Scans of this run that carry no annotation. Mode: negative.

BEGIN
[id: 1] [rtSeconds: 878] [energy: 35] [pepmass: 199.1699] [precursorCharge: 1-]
mass,I (%)
58.9927,19
68.9946,24
99.0045,5
128.9959,75
146.9869,12
154.9588,8
199.1699,100
END

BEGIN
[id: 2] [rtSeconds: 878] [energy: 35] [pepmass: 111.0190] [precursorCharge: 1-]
mass,I (%)
56.1863,5
58.6259,5
69.1406,7
86.9466,5
111.0190,100
END

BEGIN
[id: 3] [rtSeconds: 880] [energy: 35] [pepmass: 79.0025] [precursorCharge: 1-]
mass,I (%)
58.9926,3
60.9919,100
END

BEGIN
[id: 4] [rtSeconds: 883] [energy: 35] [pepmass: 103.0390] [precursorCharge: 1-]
mass,I (%)
57.0334,100
59.0126,24
59.0490,33
103.0390,28
END

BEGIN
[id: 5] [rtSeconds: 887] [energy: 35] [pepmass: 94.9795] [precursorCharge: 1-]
mass,I (%)
76.9689,100
94.9795,32
END

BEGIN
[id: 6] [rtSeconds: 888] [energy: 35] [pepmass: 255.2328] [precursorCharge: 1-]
mass,I (%)
70.0321,1
98.0513,1
255.2330,100
END

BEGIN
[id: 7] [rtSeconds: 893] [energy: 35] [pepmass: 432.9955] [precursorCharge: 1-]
mass,I (%)
60.9919,100
91.0792,4
129.1559,2
248.9212,2
263.8735,2
END

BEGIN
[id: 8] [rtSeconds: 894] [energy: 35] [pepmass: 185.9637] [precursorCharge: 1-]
mass,I (%)
60.9920,100
76.8862,31
91.0770,38
114.0919,37
115.8463,34
END

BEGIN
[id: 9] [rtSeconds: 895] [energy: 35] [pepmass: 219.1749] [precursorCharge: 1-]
mass,I (%)
57.0335,6
87.0077,6
90.8837,4
91.0761,8
192.1483,5
201.1120,9
219.1753,100
END

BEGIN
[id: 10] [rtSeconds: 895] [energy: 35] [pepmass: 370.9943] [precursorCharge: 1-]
mass,I (%)
60.9920,100
91.0750,3
91.0800,3
END

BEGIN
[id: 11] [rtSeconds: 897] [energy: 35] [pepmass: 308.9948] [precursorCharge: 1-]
mass,I (%)
60.9919,100
END

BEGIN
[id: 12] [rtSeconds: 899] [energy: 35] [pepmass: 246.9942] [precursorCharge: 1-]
mass,I (%)
60.9919,100
END

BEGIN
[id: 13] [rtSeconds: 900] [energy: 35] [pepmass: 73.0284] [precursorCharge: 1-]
mass,I (%)
55.3074,2
55.6289,2
58.1987,2
70.2036,2
73.0283,100
END

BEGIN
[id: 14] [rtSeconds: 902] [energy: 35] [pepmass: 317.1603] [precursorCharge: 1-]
mass,I (%)
64.7260,47
70.7393,50
77.4360,65
82.8515,53
87.0078,100
91.0788,94
114.8271,61
120.2722,69
124.0264,56
148.7758,51
228.3363,57
235.6794,54
END

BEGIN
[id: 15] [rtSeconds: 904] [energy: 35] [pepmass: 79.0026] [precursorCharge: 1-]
mass,I (%)
56.5197,2
60.9920,100
END

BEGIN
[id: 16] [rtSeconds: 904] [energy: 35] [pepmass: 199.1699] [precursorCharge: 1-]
mass,I (%)
58.9926,15
61.8955,4
68.9946,19
99.0055,7
123.1229,5
128.9959,65
129.8612,5
146.9845,4
154.9588,7
199.1699,100
END

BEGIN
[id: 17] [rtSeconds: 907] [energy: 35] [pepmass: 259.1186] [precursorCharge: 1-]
mass,I (%)
84.0576,29
87.0074,100
196.1484,28
247.1350,25
259.1169,45
END

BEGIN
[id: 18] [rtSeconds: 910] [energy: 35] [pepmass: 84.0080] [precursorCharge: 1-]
mass,I (%)
55.5826,79
64.7404,80
71.8098,72
78.3881,74
84.0079,100
END

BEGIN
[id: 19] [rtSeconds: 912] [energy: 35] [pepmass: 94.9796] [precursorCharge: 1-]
mass,I (%)
76.9689,100
94.9796,33
END

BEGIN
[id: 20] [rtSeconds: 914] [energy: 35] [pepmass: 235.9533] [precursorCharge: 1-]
mass,I (%)
50.4864,7
61.9872,100
72.2792,9
72.8504,7
76.7809,7
76.7856,7
93.0024,9
97.6088,9
97.8304,8
204.4875,9
207.3909,8
216.2906,9
220.1468,10
END

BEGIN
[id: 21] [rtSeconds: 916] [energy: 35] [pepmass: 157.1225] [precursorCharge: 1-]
mass,I (%)
51.9290,1
60.9920,2
74.9929,3
90.9702,5
94.9790,2
102.0042,1
113.0597,6
113.0962,2
139.0758,3
157.1227,100
END

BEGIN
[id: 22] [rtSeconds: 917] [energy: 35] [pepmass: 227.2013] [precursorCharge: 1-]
mass,I (%)
63.0178,5
68.7676,5
69.7911,6
224.3529,7
227.2016,100
END

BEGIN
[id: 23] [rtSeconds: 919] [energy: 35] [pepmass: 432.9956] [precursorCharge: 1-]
mass,I (%)
60.9920,100
END

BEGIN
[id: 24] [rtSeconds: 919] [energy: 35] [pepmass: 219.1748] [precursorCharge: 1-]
mass,I (%)
87.0076,4
91.0779,10
113.8587,4
154.0054,5
201.1131,9
216.1799,4
219.1755,100
END

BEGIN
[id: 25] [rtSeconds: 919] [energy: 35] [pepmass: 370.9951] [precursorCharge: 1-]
mass,I (%)
60.9920,100
91.0772,4
152.0432,2
END

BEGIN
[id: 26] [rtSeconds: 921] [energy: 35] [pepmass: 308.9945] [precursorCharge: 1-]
mass,I (%)
60.9920,100
END

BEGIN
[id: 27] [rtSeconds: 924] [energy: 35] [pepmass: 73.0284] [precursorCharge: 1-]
mass,I (%)
59.2623,2
63.8310,2
73.0283,100
END

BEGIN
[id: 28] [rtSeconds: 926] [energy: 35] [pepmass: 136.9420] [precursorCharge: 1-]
mass,I (%)
78.9577,10
80.9639,12
91.0757,10
93.0334,30
94.9793,21
108.0211,13
111.9362,25
136.9420,100
END

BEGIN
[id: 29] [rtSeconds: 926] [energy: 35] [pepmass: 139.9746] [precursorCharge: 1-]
mass,I (%)
60.9920,100
69.7175,34
74.9927,96
122.9065,45
136.7395,41
END

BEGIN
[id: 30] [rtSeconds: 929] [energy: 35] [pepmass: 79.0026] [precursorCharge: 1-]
mass,I (%)
60.9920,100
END

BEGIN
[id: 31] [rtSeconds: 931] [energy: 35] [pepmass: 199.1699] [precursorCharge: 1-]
mass,I (%)
58.9926,13
68.9945,25
79.8863,5
94.9708,5
115.1247,5
116.9995,6
128.9960,73
146.9856,5
154.9588,7
199.1697,100
END

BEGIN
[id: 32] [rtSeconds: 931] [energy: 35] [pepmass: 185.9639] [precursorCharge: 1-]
mass,I (%)
60.9919,100
61.0758,29
61.9953,48
83.8712,26
104.9678,29
174.1543,29
END

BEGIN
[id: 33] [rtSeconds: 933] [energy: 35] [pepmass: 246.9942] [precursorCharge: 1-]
mass,I (%)
60.9919,100
END

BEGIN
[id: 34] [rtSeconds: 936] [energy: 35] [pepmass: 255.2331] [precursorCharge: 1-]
mass,I (%)
60.0790,1
70.9055,1
73.9437,1
95.9239,1
96.0453,1
114.9967,1
124.8727,1
140.1753,1
255.2331,100
END

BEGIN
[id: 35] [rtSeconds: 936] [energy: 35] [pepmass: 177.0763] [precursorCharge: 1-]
mass,I (%)
63.9795,20
73.0283,100
91.0773,22
133.0657,36
177.0768,58
END

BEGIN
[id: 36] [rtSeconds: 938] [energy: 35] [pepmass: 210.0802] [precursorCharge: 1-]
mass,I (%)
79.9563,7
117.9164,5
165.9309,5
166.0537,100
END

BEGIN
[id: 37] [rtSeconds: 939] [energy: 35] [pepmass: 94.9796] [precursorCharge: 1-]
mass,I (%)
76.9689,100
94.9796,31
END

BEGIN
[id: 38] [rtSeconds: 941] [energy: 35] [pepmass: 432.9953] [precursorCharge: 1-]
mass,I (%)
60.9920,100
91.0777,4
END

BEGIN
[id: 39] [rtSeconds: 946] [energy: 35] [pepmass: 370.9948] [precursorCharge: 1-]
mass,I (%)
60.9919,100
91.0767,2
END

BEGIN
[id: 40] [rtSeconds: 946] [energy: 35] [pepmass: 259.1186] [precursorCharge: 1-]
mass,I (%)
85.0280,51
86.9607,55
87.0075,76
97.0649,100
113.0588,55
115.0395,60
END

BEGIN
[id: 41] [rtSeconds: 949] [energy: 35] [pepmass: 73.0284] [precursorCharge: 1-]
mass,I (%)
62.4683,2
64.7230,3
73.0284,100
END

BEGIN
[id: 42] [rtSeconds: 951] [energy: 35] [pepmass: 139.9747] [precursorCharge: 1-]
mass,I (%)
60.9919,100
70.0414,29
74.9926,61
91.0782,55
104.0180,26
122.9063,32
END

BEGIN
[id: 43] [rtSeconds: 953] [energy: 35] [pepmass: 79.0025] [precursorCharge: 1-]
mass,I (%)
58.9927,3
60.3909,2
60.9920,100
76.6329,2
END

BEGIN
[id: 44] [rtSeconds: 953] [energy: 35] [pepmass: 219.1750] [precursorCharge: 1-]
mass,I (%)
57.0335,7
73.0282,4
87.0079,4
91.0750,4
91.0798,5
111.9890,4
121.0194,4
132.9189,4
201.1128,8
219.1750,100
END

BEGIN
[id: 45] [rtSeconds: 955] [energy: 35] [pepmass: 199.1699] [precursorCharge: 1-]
mass,I (%)
58.9926,10
60.0206,4
68.9945,16
91.0774,10
104.1026,4
128.9959,60
146.9865,6
154.9595,6
164.8169,5
174.9615,4
187.1691,5
199.1697,100
END

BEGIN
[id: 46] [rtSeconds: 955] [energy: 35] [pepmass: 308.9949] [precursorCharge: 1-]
mass,I (%)
60.9919,100
END

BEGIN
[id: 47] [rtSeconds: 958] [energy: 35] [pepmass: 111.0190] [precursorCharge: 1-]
mass,I (%)
52.3088,6
55.0984,6
55.7256,5
77.8588,7
91.0769,13
111.0190,100
END

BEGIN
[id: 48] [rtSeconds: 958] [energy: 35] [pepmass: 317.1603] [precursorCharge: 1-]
mass,I (%)
53.6568,42
81.5816,48
87.0077,100
91.0761,71
132.1966,49
161.1017,47
175.2424,47
236.5457,51
248.3279,50
END

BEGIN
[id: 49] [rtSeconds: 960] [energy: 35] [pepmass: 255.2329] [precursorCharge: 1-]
mass,I (%)
85.9242,1
92.0039,1
99.0220,1
161.0879,1
227.8889,1
255.2331,100
END

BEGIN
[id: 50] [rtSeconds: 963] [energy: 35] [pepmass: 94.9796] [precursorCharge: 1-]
mass,I (%)
76.9689,100
94.9796,34
END

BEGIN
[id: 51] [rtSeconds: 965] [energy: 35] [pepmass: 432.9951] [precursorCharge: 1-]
mass,I (%)
60.9920,100
91.0793,2
END

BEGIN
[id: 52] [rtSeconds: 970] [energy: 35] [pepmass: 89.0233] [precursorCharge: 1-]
mass,I (%)
59.0126,3
71.0127,2
73.0105,7
89.0233,100
END

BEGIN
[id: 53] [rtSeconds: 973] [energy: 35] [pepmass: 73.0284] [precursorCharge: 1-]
mass,I (%)
64.0330,3
71.4381,2
73.0284,100
END

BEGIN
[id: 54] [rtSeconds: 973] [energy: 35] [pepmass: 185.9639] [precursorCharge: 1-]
mass,I (%)
60.9920,100
115.9606,75
154.1373,59
END

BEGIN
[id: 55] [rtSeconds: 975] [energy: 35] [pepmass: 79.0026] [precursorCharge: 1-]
mass,I (%)
60.9920,100
64.7112,2
68.1525,2
77.3729,2
END

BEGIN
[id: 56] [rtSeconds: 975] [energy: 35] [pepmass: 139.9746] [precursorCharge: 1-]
mass,I (%)
56.9946,39
60.9920,100
60.9946,16
74.9282,18
74.9926,43
88.9540,22
91.0763,36
112.9279,18
113.9348,23
122.9666,30
END

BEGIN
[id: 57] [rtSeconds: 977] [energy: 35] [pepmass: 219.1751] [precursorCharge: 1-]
mass,I (%)
61.9590,3
129.0308,4
130.8894,4
219.1753,100
END

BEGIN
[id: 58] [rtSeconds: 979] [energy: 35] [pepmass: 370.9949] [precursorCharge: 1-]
mass,I (%)
60.9920,100
176.9993,2
353.7451,2
END

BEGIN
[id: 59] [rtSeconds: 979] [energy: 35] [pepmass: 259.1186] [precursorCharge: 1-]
mass,I (%)
66.0346,46
87.0076,100
241.1076,64
252.9233,45
259.1201,61
END

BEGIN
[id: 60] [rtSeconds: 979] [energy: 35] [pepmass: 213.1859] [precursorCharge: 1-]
mass,I (%)
59.9374,11
199.0523,14
213.1857,100
END

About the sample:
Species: Mus musculus
Acquired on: Thermo Q Exactive Orbitrap
Treatment: IL-2 and IL-15 stimulation
Material: primary NK cells from spleen
Title: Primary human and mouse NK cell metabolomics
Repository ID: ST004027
